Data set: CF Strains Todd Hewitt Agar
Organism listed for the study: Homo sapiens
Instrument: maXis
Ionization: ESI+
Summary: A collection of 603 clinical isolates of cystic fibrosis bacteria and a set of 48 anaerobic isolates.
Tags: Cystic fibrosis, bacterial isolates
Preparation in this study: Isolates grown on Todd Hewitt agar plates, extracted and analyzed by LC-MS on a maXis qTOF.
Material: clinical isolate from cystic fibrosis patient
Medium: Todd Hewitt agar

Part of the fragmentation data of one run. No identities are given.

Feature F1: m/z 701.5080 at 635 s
701.5095,100
699.4838,14
698.9506,17
698.4446,11
640.4489,13
621.4277,10
589.3864,10
563.5022,11
505.3199,10
488.2947,9
485.7830,10
376.1770,9
282.2936,9
177.1243,10
175.1359,10
169.0486,11
129.0527,9
108.0910,10

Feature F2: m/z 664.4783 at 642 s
664.4734,100
662.4637,34
661.4576,19
630.4142,18
565.5836,21
552.3511,28
510.5568,19
495.2617,27
493.3082,21
492.3373,24
440.2350,23
438.4443,21
380.2112,28
316.1795,19
273.2027,18
200.1210,18
186.1225,23
184.8959,18

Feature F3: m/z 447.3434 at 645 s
445.3031,22
445.2366,100
444.4569,14
417.2837,17
401.2422,14
400.2354,14
399.2321,45
336.2646,16
299.1498,15
237.1099,14
220.0447,15
215.0864,18
208.9989,13
175.1549,19
175.0315,13
164.1062,19
149.0245,18
133.0939,15

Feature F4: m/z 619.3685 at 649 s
619.3700,100
617.3788,14
616.5977,16
581.3324,14
575.3259,15
538.9949,13
430.2835,13
355.1790,15
295.1562,12
278.0747,19
251.1307,15
211.0920,15
199.9837,17
176.0652,12
172.0317,12
146.0675,13
133.0948,12
132.1013,12

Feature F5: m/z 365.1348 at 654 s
363.3215,66
362.1420,55
324.3323,52
296.2075,77
293.1329,48
285.9315,42
281.8118,82
225.8808,62
219.0936,80
216.9919,100
209.0970,54
183.9101,38
183.1879,78
181.9018,74
166.1553,80
162.0503,66
126.9673,65
102.1057,78

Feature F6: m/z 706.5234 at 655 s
706.5236,100
704.5003,20
704.4575,21
702.5039,35
636.4614,20
595.4003,15
594.4004,28
577.4218,17
551.3215,18
482.2679,26
409.2598,17
342.2160,16
324.1507,20
200.1154,29
157.1013,16
156.0938,15
117.0920,17
88.1141,16

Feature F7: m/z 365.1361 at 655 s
363.3206,64
363.2145,52
363.1766,45
349.3169,39
348.2477,58
327.2289,58
249.1180,48
247.2452,45
184.8867,100
184.1696,60
130.1638,88
129.9892,58
90.9752,38

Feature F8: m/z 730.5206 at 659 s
730.5224,100
728.5101,20
727.4606,23
686.4222,15
685.4369,12
681.4329,16
618.4311,13
528.4113,13
506.2525,11
449.2020,12
384.7395,12
371.2591,11
312.0284,10
279.0746,11
261.1701,11
255.0964,17
177.1210,12
120.9651,12

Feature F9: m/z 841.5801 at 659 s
841.5854,60
838.6303,41
837.8174,36
475.3313,38
331.2824,38
319.2347,38
287.1833,37
261.1668,54
258.1573,100
233.1734,53
229.1431,55
206.1381,35
203.1273,79
201.1341,38
176.1329,36
130.1568,44
101.0599,39
87.0431,92

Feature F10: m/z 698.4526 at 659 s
698.4446,100
680.4475,50
679.4415,56
623.3873,48
573.3478,30
572.5674,26
545.3569,26
444.2650,27
380.2452,30
363.1793,27
258.1573,26
241.1867,27
228.8092,28
204.1252,31
200.1162,30
192.9611,29
185.1334,34
132.1030,27

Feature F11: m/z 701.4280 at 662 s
701.4323,100
699.4517,10
698.4413,17
670.9700,11
633.4108,10
584.9008,11
533.3465,10
482.3304,13
465.2007,10
372.2210,14
370.0228,10
323.2091,10
215.1480,20
200.1654,11
200.1204,11
179.1081,10
117.0959,11
87.0415,10

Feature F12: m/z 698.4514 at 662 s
698.4424,87
696.0876,67
680.4463,50
633.4559,52
553.3708,71
457.2725,56
409.2746,52
402.7894,63
400.3434,58
340.2320,61
294.1343,50
247.8387,55
234.1869,51
227.2362,54
226.9502,100
190.9807,50
132.1006,64
117.0949,53
